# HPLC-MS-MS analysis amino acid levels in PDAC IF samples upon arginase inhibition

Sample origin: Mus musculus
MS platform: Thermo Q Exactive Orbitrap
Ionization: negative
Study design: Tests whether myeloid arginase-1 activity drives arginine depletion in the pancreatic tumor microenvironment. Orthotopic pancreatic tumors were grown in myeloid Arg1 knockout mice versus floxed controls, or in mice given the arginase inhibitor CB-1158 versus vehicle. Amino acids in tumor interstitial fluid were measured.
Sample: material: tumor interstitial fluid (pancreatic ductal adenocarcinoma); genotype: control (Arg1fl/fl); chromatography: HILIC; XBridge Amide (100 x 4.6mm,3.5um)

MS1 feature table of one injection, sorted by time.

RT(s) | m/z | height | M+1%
546 | 227.0593 | 1.6e5 | -
546 | 155.0594 | 1.0e5 | -
546 | 137.0359 | 9.8e4 | -
546 | 130.0807 | 9.5e4 | -
546 | 154.0688 | 8.8e4 | -
546 | 272.0655 | 8.4e4 | -
546 | 118.0802 | 8.2e4 | -
546 | 473.1625 | 7.1e4 | -
546 | 227.1036 | 4.9e4 | -
546 | 148.0615 | 4.6e4 | -
546 | 157.0617 | 4.2e4 | -
546 | 255.0350 | 4.1e4 | -
546 | 116.0651 | 4.1e4 | -
546 | 104.0383 | 3.5e4 | -
546 | 132.0667 | 3.1e4 | -
546 | 241.2171 | 2.3e4 | -
548 | 242.0702 | 1.3e5 | -
548 | 496.1784 | 1.1e5 | -
548 | 279.0801 | 6.9e4 | -
548 | 251.0406 | 6.9e4 | -
548 | 403.1355 | 6.1e4 | -
548 | 196.9942 | 5.2e4 | -
548 | 381.1425 | 4.4e4 | -
548 | 164.0118 | 4.2e4 | -
548 | 177.9676 | 2.4e4 | -
549 | 221.0665 | 2.4e5 | 13
549 | 135.0314 | 9.9e4 | -
549 | 89.0372 | 7.8e4 | -
549 | 120.0166 | 7.3e4 | -
549 | 263.0662 | 5.7e4 | -
549 | 165.0226 | 4.0e4 | -
549 | 247.0337 | 4.0e4 | -
549 | 89.0395 | 3.6e4 | -
549 | 139.0513 | 3.3e4 | -
549 | 310.0792 | 3.2e4 | -
549 | 276.0786 | 3.1e4 | -
549 | 137.0273 | 2.3e4 | -
550 | 206.0193 | 3.5e5 | -
550 | 221.0307 | 2.2e5 | -
550 | 329.0305 | 1.5e5 | -
550 | 229.0230 | 1.4e5 | -
550 | 281.0876 | 9.7e4 | -
550 | 387.1145 | 8.2e4 | -
550 | 180.0378 | 4.8e4 | -
550 | 360.9847 | 4.5e4 | -
550 | 217.0115 | 4.2e4 | -
550 | 215.0145 | 3.6e4 | -
550 | 180.0594 | 2.7e4 | -
550 | 60.0295 | 1.5e4 | -
552 | 202.0123 | 4.1e5 | 6
552 | 261.0503 | 3.5e5 | -
552 | 375.0594 | 2.7e5 | -
552 | 154.0576 | 2.5e5 | -
552 | 252.0391 | 2.0e5 | -
552 | 499.1071 | 1.2e5 | -
552 | 181.0718 | 8.3e4 | -
552 | 473.0361 | 8.1e4 | -
552 | 266.9678 | 7.9e4 | -
552 | 118.0541 | 7.4e4 | -
552 | 366.9861 | 6.8e4 | -
552 | 268.9832 | 6.3e4 | -
552 | 97.0293 | 6.3e4 | -
552 | 300.0491 | 6.1e4 | -
552 | 263.0771 | 5.9e4 | -
552 | 377.0573 | 5.0e4 | -
552 | 263.0487 | 4.2e4 | -
552 | 197.0488 | 3.8e4 | -
552 | 301.0516 | 3.6e4 | -
552 | 485.0908 | 3.1e4 | -
552 | 366.9604 | 3.0e4 | -
552 | 299.9894 | 2.9e4 | -
552 | 303.9965 | 2.2e4 | -
553 | 156.0792 | 1.2e5 | -
553 | 157.9106 | 1.1e5 | -
553 | 314.9800 | 1.0e5 | -
553 | 439.0863 | 1.0e5 | -
553 | 97.9766 | 7.3e4 | -
553 | 412.9572 | 5.6e4 | -
553 | 216.0278 | 4.9e4 | -
553 | 359.0278 | 4.4e4 | -
553 | 289.9950 | 3.6e4 | -
553 | 268.9469 | 3.5e4 | -
553 | 428.8473 | 3.5e4 | -
553 | 364.9450 | 3.5e4 | -
553 | 221.0384 | 2.3e4 | -
555 | 96.9599 | 4.8e5 | -
555 | 156.9784 | 1.1e5 | -
555 | 156.9552 | 2.4e4 | -
556 | 127.0013 | 6.0e5 | -
556 | 134.9435 | 4.0e5 | -
556 | 144.9734 | 3.3e5 | -
556 | 156.5807 | 1.8e5 | -
556 | 143.9787 | 1.5e5 | -
556 | 172.0018 | 1.4e5 | -
556 | 157.0146 | 1.2e5 | -
556 | 194.9369 | 8.9e4 | -
556 | 330.8703 | 6.5e4 | -
556 | 118.9307 | 4.9e4 | -
556 | 382.9558 | 4.9e4 | -
556 | 257.9694 | 4.6e4 | -
